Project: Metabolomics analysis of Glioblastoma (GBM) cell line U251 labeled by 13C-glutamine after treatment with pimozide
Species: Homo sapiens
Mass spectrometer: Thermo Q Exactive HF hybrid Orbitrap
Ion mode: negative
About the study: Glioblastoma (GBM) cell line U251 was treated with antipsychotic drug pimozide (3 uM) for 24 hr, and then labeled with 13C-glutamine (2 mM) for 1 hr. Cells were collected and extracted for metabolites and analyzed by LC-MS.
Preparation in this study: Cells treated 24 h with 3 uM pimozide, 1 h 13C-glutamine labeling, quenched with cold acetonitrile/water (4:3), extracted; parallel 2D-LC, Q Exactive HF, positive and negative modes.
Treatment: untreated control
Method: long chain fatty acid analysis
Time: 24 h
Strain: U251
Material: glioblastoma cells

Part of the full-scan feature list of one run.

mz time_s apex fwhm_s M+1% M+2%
621.306 679 1.0e7 4 33 8
507.273 679 9.2e5 7 - -
199.171 680 2.5e7 3 13 1
483.272 680 1.0e6 4 26 10
699.420 681 2.9e6 3 38 -
685.404 681 2.5e6 3 35 9
616.364 681 1.2e6 3 34 9
630.379 681 8.2e5 3 36 9
313.239 682 7.8e5 3 20 -
269.212 683 1.7e6 5 19 -
531.273 684 1.0e6 3 29 7
551.344 684 5.9e5 3 33 7
537.328 684 6.4e5 3 26 7
555.274 684 9.9e5 3 33 6
566.346 685 6.8e5 3 - -
406.227 685 6.3e5 4 - -
353.201 686 3.4e6 5 18 5
223.171 687 1.2e6 3 17 -
522.284 687 8.0e6 7 27 -
343.171 688 1.8e7 3 26 3
389.176 688 1.4e6 3 - -
597.305 689 2.2e7 5 30 7
451.328 689 8.9e5 3 - -
697.232 689 6.7e5 4 39 16
465.344 689 7.7e5 3 26 3
552.367 691 3.8e6 3 31 7
566.384 691 2.6e6 3 32 6
507.273 691 6.7e5 4 28 14
528.310 692 1.1e7 3 30 6
235.171 692 8.0e5 3 16 -
271.228 694 2.7e6 3 17 2
528.273 694 7.3e5 3 - -
616.364 695 2.8e6 3 34 7
630.379 695 1.8e6 3 34 8
552.273 695 6.0e5 4 31 -
335.190 696 1.3e6 3 18 -
462.299 696 3.1e6 6 26 4
621.306 698 1.5e7 4 - -
623.312 698 1.2e6 5 - -
622.309 698 4.7e6 4 - -
564.368 699 6.2e5 6 32 -
550.351 699 9.5e5 6 - -
213.186 699 7.5e5 8 16 -
512.186 700 6.1e5 11 - -
483.273 700 1.3e6 4 25 9
362.237 700 8.4e5 3 20 6
511.183 700 2.1e6 19 - -
325.184 701 1.4e7 3 20 4
397.227 701 4.3e6 2 20 5
372.276 701 8.2e5 3 23 -
647.321 701 6.0e5 6 40 -
337.184 701 5.9e5 4 21 -
339.200 701 8.8e5 3 21 -
525.198 701 9.4e5 7 - -
262.096 701 2.4e6 7 30 -
537.328 701 1.1e6 3 25 -
551.344 701 1.1e6 3 27 -
313.238 702 7.4e5 3 19 -
299.259 702 1.3e6 3 20 -
587.366 703 5.2e6 8 33 14
393.105 703 3.2e6 9 27 10
296.177 703 7.3e5 13 18 -
609.349 704 1.4e6 12 - -
375.183 704 7.6e5 15 19 -
441.253 704 6.9e5 6 - -
361.167 704 1.3e6 15 - -
293.180 705 1.1e8 13 16 4
295.226 706 7.6e5 11 - -
250.145 706 2.1e7 3 15 2
504.309 706 6.3e5 3 - -
592.362 709 7.9e5 3 34 -
323.190 709 1.2e6 13 19 -
480.309 709 1.2e6 3 - -
269.212 710 1.3e6 4 - -
494.362 711 1.2e6 3 28 6
480.346 711 1.9e6 3 27 5
205.160 713 2.4e6 6 15 -
568.362 713 7.8e5 3 32 -
249.150 716 1.2e6 4 - -
534.401 716 8.4e5 4 32 7
520.386 716 5.8e5 4 - -
664.421 717 2.2e6 3 37 9
347.172 717 2.4e6 9 25 9
361.188 717 1.3e6 8 26 9
301.166 717 7.5e5 9 - -
299.259 718 3.0e6 7 21 4
623.322 718 8.9e5 4 34 9
225.186 720 2.2e6 3 16 12
658.420 721 7.9e5 3 45 10
407.302 721 2.6e6 3 - -
257.212 721 7.9e5 4 18 -
421.318 721 2.4e6 3 24 4
408.305 721 5.9e5 3 20 -
299.202 722 3.8e6 3 22 3
269.212 722 2.3e6 3 - -
556.306 722 2.1e6 3 31 8
347.244 722 5.8e5 3 22 16
361.260 723 1.0e6 3 22 14
553.396 723 9.7e5 19 32 -
509.289 723 3.6e6 5 28 8
647.322 723 2.1e6 3 34 9
567.412 723 8.5e5 18 33 -
377.291 724 4.1e6 3 22 4
391.307 724 4.1e6 3 23 4
297.244 726 2.1e6 3 - -
299.259 726 2.6e6 3 20 5
339.200 726 1.9e6 3 20 3
213.186 727 1.2e6 8 - -
480.310 727 9.3e6 3 26 5
255.088 727 2.0e6 7 - -
511.183 727 8.4e5 7 30 -
425.110 728 1.1e6 12 34 12
664.422 729 2.0e6 3 38 -
325.185 729 5.6e7 14 21 -
349.124 729 1.1e6 3 30 -
385.260 729 1.0e6 3 23 -
371.245 729 8.4e5 3 25 -
327.180 729 2.1e6 14 22 -
530.325 729 2.0e6 3 31 7
225.186 729 2.0e6 3 17 5
523.349 731 1.1e7 3 29 6
537.364 731 1.0e7 3 31 6
568.363 731 4.5e6 3 33 7
582.378 731 3.0e6 3 33 7
433.141 731 2.4e6 5 27 4
524.300 731 1.2e6 6 27 6
520.349 731 9.6e5 3 32 6
477.344 731 6.2e5 3 29 -
249.186 732 2.5e6 3 18 1
299.259 732 7.1e5 3 - -
651.377 733 1.4e6 11 41 -
393.172 733 1.0e6 15 23 -
407.188 733 5.9e5 15 - -
397.308 735 1.0e6 3 26 -
635.322 736 7.5e5 4 - -
213.186 736 5.3e6 3 - -
225.186 737 1.4e6 3 16 2
214.190 737 7.7e5 3 - -
297.244 737 3.2e6 7 20 2
271.228 738 3.2e6 3 18 7
599.321 739 4.5e6 4 31 8
372.161 739 1.1e6 4 27 4
623.322 740 1.4e6 5 34 -
299.260 740 6.6e5 3 20 -
349.206 740 5.9e5 10 21 -
691.442 741 6.4e5 3 - -
237.186 741 6.4e5 3 17 -
690.438 741 1.7e6 3 - -
530.326 743 4.2e6 3 30 6
295.228 743 7.9e5 3 22 -
269.212 743 1.8e6 3 18 -
249.186 744 7.9e5 3 - -
373.260 745 7.7e5 3 25 10
387.276 745 7.3e5 3 - -
618.380 747 1.5e6 3 35 8
632.395 747 9.2e5 3 36 13
388.156 747 8.8e5 3 23 -
225.186 747 3.4e6 3 15 4
509.289 747 5.6e6 4 28 7
372.161 748 7.2e5 3 26 4
552.149 748 6.3e5 9 34 -
241.160 748 2.5e6 4 - -
415.322 750 3.0e6 3 30 5
461.328 750 1.4e6 3 32 6
311.202 750 1.1e6 3 24 3
623.322 750 6.4e5 3 36 -
554.384 751 3.6e6 3 32 6
568.399 751 2.2e6 3 31 7
506.325 751 7.2e5 3 32 -
690.438 752 1.4e6 3 39 11
344.281 752 7.3e5 3 21 5
367.216 753 1.6e6 8 - -
533.288 753 6.3e5 3 29 -
546.281 753 6.3e5 5 - -
433.318 754 6.3e5 5 - -
297.244 754 2.4e6 4 20 -
524.300 754 1.3e7 7 28 5
594.378 754 1.4e6 3 32 8
608.394 754 8.0e5 3 36 8
241.160 755 9.0e5 3 20 -
388.253 756 2.9e6 4 23 5
464.315 756 8.8e6 3 25 5
389.180 757 6.9e5 5 26 -
387.276 757 2.4e6 3 22 11
373.260 757 2.3e6 3 22 11
699.248 757 7.6e5 7 40 -
599.321 758 2.9e7 8 30 7
566.384 758 1.9e6 4 - -
552.367 758 3.2e6 4 30 -
567.387 758 5.9e5 4 - -
549.365 759 1.3e6 6 31 7
563.381 759 1.0e6 6 33 9
368.281 759 8.9e5 3 23 4
388.156 760 1.6e6 3 23 4
307.195 760 1.4e6 13 17 5
297.244 762 1.9e6 4 20 2
649.337 766 1.1e6 8 34 -
312.255 766 7.4e5 3 20 11
319.228 767 6.9e5 3 23 -
227.202 767 6.7e5 4 15 -
